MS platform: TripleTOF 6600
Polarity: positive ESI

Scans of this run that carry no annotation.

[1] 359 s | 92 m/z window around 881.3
913.460 / 1.00, 914.466 / 0.41, 893.416 / 0.39, 707.320 / 0.29, 1022.465 / 0.24, 941.474 / 0.19, 1054.565 / 0.19, 866.432 / 0.18, 704.316 / 0.18, 915.470 / 0.15, 806.381 / 0.15, 606.266 / 0.14, 894.413 / 0.14, 1055.559 / 0.14, 477.229 / 0.13, 698.296 / 0.12, 1023.457 / 0.11, 787.184 / 0.11, 228.132 / 0.11, 866.931 / 0.10, 887.420 / 0.10, 234.142 / 0.09

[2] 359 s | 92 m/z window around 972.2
990.528 / 1.00, 965.991 / 0.87, 966.495 / 0.75, 704.313 / 0.67, 933.510 / 0.57, 1074.518 / 0.53, 991.528 / 0.47, 977.468 / 0.41, 682.333 / 0.40, 966.999 / 0.37, 1012.509 / 0.36, 698.314 / 0.26, 638.275 / 0.25, 978.478 / 0.24, 204.085 / 0.24, 985.469 / 0.22, 1018.422 / 0.22, 934.497 / 0.22, 674.299 / 0.20, 1075.521 / 0.20, 668.279 / 0.19, 984.551 / 0.19

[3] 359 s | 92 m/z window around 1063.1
704.316 / 1.00, 698.301 / 0.42, 616.295 / 0.39, 630.242 / 0.37, 1091.482 / 0.37, 1034.518 / 0.36, 674.301 / 0.34, 705.316 / 0.30, 1041.400 / 0.29, 1040.398 / 0.29, 668.292 / 0.27, 644.289 / 0.26, 638.278 / 0.23, 1034.402 / 0.23, 1092.465 / 0.23, 1042.404 / 0.23, 866.107 / 0.22, 669.295 / 0.21, 902.378 / 0.21, 682.348 / 0.19, 914.983 / 0.19, 996.435 / 0.18

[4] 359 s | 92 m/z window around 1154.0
1173.610 / 1.00, 1174.611 / 0.66, 913.457 / 0.63, 914.458 / 0.35, 1175.612 / 0.25, 1195.585 / 0.15, 1196.588 / 0.10, 1176.622 / 0.08, 1047.506 / 0.07, 767.353 / 0.07, 704.311 / 0.06, 1069.475 / 0.05, 674.302 / 0.05, 786.395 / 0.05, 655.281 / 0.05, 915.458 / 0.04, 654.267 / 0.04, 704.340 / 0.04, 1070.482 / 0.04, 895.449 / 0.04, 1092.472 / 0.03, 816.401 / 0.03

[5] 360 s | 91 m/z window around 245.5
233.438 / 1.00, 306.137 / 0.33, 238.762 / 0.29, 233.774 / 0.29, 228.113 / 0.23, 223.060 / 0.15, 239.094 / 0.13, 227.433 / 0.11, 228.445 / 0.10, 306.639 / 0.09, 281.047 / 0.07, 267.060 / 0.07, 182.959 / 0.07, 234.106 / 0.06, 291.133 / 0.06, 207.030 / 0.06, 228.781 / 0.05, 260.122 / 0.05, 217.104 / 0.05, 279.157 / 0.05, 149.020 / 0.05, 205.082 / 0.04

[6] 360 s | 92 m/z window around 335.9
330.682 / 1.00, 349.654 / 0.56, 173.094 / 0.52, 331.184 / 0.26, 341.668 / 0.22, 350.156 / 0.16, 488.268 / 0.15, 342.658 / 0.15, 357.640 / 0.15, 201.121 / 0.11, 470.256 / 0.10, 482.217 / 0.09, 342.137 / 0.08, 288.152 / 0.08, 260.122 / 0.07, 357.137 / 0.07, 342.165 / 0.07, 306.136 / 0.06, 331.684 / 0.06, 270.141 / 0.06, 460.249 / 0.06, 358.140 / 0.05

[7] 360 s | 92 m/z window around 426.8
437.566 / 1.00, 437.899 / 0.62, 440.234 / 0.48, 173.126 / 0.43, 555.785 / 0.33, 440.569 / 0.28, 438.235 / 0.23, 556.288 / 0.19, 433.721 / 0.17, 391.876 / 0.17, 559.793 / 0.15, 433.972 / 0.15, 201.121 / 0.14, 385.875 / 0.11, 404.523 / 0.10, 392.209 / 0.10, 448.238 / 0.09, 434.223 / 0.09, 440.904 / 0.08, 560.290 / 0.08, 386.215 / 0.08, 251.147 / 0.08

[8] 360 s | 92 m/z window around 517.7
488.267 / 1.00, 524.254 / 0.61, 495.767 / 0.37, 470.256 / 0.36, 441.795 / 0.34, 749.388 / 0.30, 502.265 / 0.30, 524.755 / 0.27, 489.269 / 0.25, 201.120 / 0.22, 173.126 / 0.22, 506.267 / 0.21, 482.217 / 0.21, 532.298 / 0.17, 496.271 / 0.17, 288.152 / 0.17, 445.791 / 0.16, 532.092 / 0.15, 279.129 / 0.13, 442.798 / 0.13, 452.243 / 0.12, 357.171 / 0.12

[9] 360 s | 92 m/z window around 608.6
457.233 / 1.00, 913.458 / 0.40, 457.734 / 0.35, 587.309 / 0.24, 816.404 / 0.20, 914.461 / 0.17, 587.812 / 0.13, 233.162 / 0.10, 458.235 / 0.10, 655.843 / 0.09, 261.157 / 0.09, 817.405 / 0.08, 656.342 / 0.06, 524.256 / 0.05, 915.462 / 0.05, 588.311 / 0.05, 644.330 / 0.04, 408.704 / 0.04, 644.665 / 0.04, 719.351 / 0.04, 173.125 / 0.03

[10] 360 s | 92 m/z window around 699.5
488.269 / 1.00, 660.353 / 0.98, 682.332 / 0.48, 470.257 / 0.39, 173.091 / 0.32, 661.356 / 0.29, 288.152 / 0.25, 260.122 / 0.24, 489.272 / 0.24, 270.142 / 0.19, 201.120 / 0.17, 683.334 / 0.16, 698.299 / 0.15, 383.225 / 0.15, 452.247 / 0.15, 460.267 / 0.14, 704.311 / 0.12, 357.172 / 0.12, 471.259 / 0.09, 401.235 / 0.09, 662.356 / 0.07, 642.340 / 0.07

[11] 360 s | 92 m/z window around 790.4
787.186 / 1.00, 704.313 / 0.96, 816.401 / 0.82, 630.246 / 0.75, 773.430 / 0.75, 692.192 / 0.70, 751.435 / 0.68, 722.223 / 0.68, 636.263 / 0.45, 705.316 / 0.43, 774.429 / 0.40, 788.181 / 0.38, 773.947 / 0.37, 676.223 / 0.37, 817.407 / 0.36, 698.294 / 0.33, 646.212 / 0.32, 789.175 / 0.31, 736.237 / 0.27, 662.187 / 0.27, 660.249 / 0.27, 752.427 / 0.24

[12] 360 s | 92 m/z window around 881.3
913.457 / 1.00, 893.414 / 0.47, 914.461 / 0.44, 1022.461 / 0.41, 707.310 / 0.36, 704.318 / 0.23, 894.414 / 0.23, 866.434 / 0.23, 1054.556 / 0.20, 668.281 / 0.19, 698.295 / 0.19, 941.475 / 0.18, 228.132 / 0.18, 867.440 / 0.16, 734.178 / 0.15, 674.311 / 0.15, 1150.519 / 0.13, 806.386 / 0.13, 866.925 / 0.12, 955.478 / 0.12, 1023.461 / 0.12, 477.228 / 0.12
